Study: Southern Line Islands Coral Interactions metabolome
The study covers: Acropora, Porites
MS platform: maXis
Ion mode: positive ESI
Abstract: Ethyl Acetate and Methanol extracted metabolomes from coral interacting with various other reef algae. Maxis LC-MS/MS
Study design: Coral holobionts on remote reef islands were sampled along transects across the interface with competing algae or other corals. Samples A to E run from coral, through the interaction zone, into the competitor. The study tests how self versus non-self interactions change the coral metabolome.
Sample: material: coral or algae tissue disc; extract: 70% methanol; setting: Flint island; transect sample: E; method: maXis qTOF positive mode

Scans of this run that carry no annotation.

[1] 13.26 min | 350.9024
214.915, 100 | 349.184, 40 | 158.938, 39 | 235.897, 38 | 280.918, 38 | 329.399, 34 | 141.042, 32 | 259.862, 32 | 199.073, 30 | 193.090, 29 | 219.095, 29 | 250.947, 28 | 329.901, 28 | 125.057, 28 | 234.966, 28 | 174.986, 27 | 293.189, 26 | 330.809, 26 | 96.993, 26 | 199.931, 26 | 176.810, 25 | 201.863, 25 | 268.953, 25 | 293.066, 25 | 238.912, 24 | 150.089, 24 | 232.932, 24 | 243.129, 24 | 243.943, 24 | 341.240, 24 | 348.833, 24 | 140.914, 23 | 172.042, 23 | 316.137, 23 | 98.101, 22 | 209.078, 22

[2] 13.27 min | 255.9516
158.926, 100 | 198.940, 49 | 204.939, 46 | 232.927, 42 | 250.935, 40 | 140.916, 37 | 214.917, 36 | 216.952, 36 | 70.946, 32 | 227.133, 30 | 129.052, 28 | 217.915, 27 | 231.035, 27 | 124.937, 27 | 184.881, 27 | 222.936, 27 | 186.921, 25 | 233.927, 25 | 218.912, 24 | 217.049, 24 | 162.919, 23 | 173.006, 23 | 208.934, 23 | 207.022, 22 | 111.899, 21 | 160.008, 21 | 170.921, 21 | 188.951, 21 | 198.010, 21 | 190.897, 21 | 132.897, 20 | 201.049, 20 | 176.940, 20 | 202.905, 20 | 178.904, 19 | 188.988, 19

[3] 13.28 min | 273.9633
158.927, 100 | 140.919, 48 | 186.923, 26 | 214.917, 26 | 129.897, 20 | 253.932, 20 | 204.931, 17 | 117.934, 17 | 194.953, 17 | 237.922, 17 | 243.027, 17 | 235.094, 16 | 176.902, 16 | 156.890, 16 | 190.859, 16 | 178.904, 14 | 204.985, 14 | 222.950, 14 | 241.818, 14 | 184.114, 14 | 162.912, 12 | 45.989, 12 | 204.058, 12 | 232.926, 12 | 176.939, 12 | 195.005, 11 | 187.118, 11 | 254.230, 11 | 197.977, 10 | 185.950, 9 | 196.905, 8 | 104.935, 4 | 252.873, 4

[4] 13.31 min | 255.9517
140.919, 100 | 158.927, 66 | 176.938, 60 | 156.886, 49 | 144.914, 46 | 174.131, 46 | 171.109, 44 | 178.990, 43 | 240.064, 42 | 201.143, 41 | 234.957, 41 | 204.937, 40 | 194.943, 38 | 135.102, 37 | 167.914, 37 | 211.132, 35 | 124.939, 34 | 239.965, 34 | 185.909, 33 | 236.904, 32 | 127.003, 31 | 160.919, 31 | 154.951, 29 | 214.911, 29 | 173.898, 28 | 210.889, 28 | 131.919, 27 | 181.081, 18 | 154.097, 16

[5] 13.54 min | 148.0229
134.098, 100 | 134.942, 49 | 104.951, 42 | 133.079, 42 | 132.964, 41 | 133.971, 41 | 107.076, 40 | 118.974, 39 | 119.061, 36 | 106.065, 35 | 115.997, 35 | 120.064, 34 | 105.952, 30 | 118.049, 29

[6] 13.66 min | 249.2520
135.049, 100 | 185.924, 48 | 203.941, 39 | 171.958, 30 | 190.935, 30 | 136.923, 29 | 144.966, 28 | 226.911, 26 | 160.999, 25 | 237.943, 25 | 130.010, 25 | 138.967, 25 | 224.889, 25 | 164.983, 21 | 184.968, 21 | 127.971, 21 | 192.128, 20 | 214.946, 20 | 136.959, 19 | 196.942, 19 | 224.990, 19 | 187.099, 19 | 173.911, 18 | 189.004, 18 | 226.949, 18 | 136.065, 18 | 205.915, 18 | 208.939, 18 | 212.920, 18 | 140.140, 17 | 177.125, 17 | 149.943, 17 | 234.072, 17 | 133.099, 16 | 188.900, 16 | 131.052, 15

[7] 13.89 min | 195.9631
174.976, 100 | 138.952, 86 | 156.963, 84 | 120.951, 67 | 60.886, 45 | 169.076, 38 | 145.977, 36 | 100.923, 31 | 113.940, 31 | 137.094, 27 | 157.955, 27 | 140.945, 26 | 165.019, 26 | 117.071, 14

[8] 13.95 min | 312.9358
234.964, 100 | 234.036, 85 | 277.894, 85 | 189.876, 77 | 255.854, 77 | 278.934, 77 | 258.897, 72 | 136.924, 68 | 232.841, 66 | 289.926, 66 | 212.041, 64 | 263.901, 64 | 294.933, 62 | 179.923, 60 | 242.931, 55 | 170.960, 53 | 215.919, 53 | 276.916, 53 | 139.010, 49 | 274.197, 45 | 189.117, 21

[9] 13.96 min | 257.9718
234.943, 100 | 141.002, 71 | 216.929, 64 | 136.920, 60 | 170.963, 56 | 129.936, 54 | 188.958, 53 | 121.103, 52 | 148.113, 52 | 117.089, 51 | 218.933, 49 | 252.962, 48 | 174.949, 44 | 192.960, 44 | 198.905, 41 | 120.951, 40 | 156.984, 39 | 180.922, 39 | 236.944, 39 | 200.920, 38 | 184.111, 37 | 235.931, 37 | 211.902, 36 | 185.025, 35 | 210.880, 35 | 155.090, 34 | 217.930, 34 | 204.942, 32 | 199.930, 30 | 113.054, 27 | 194.917, 20 | 219.027, 17 | 212.856, 5

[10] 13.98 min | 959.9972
199.059, 100 | 413.274, 88 | 135.049, 77 | 869.226, 70 | 133.982, 68 | 301.166, 57 | 679.768, 34 | 777.586, 34 | 836.239, 32 | 449.351, 29 | 600.880, 18 | 838.427, 16 | 757.789, 9
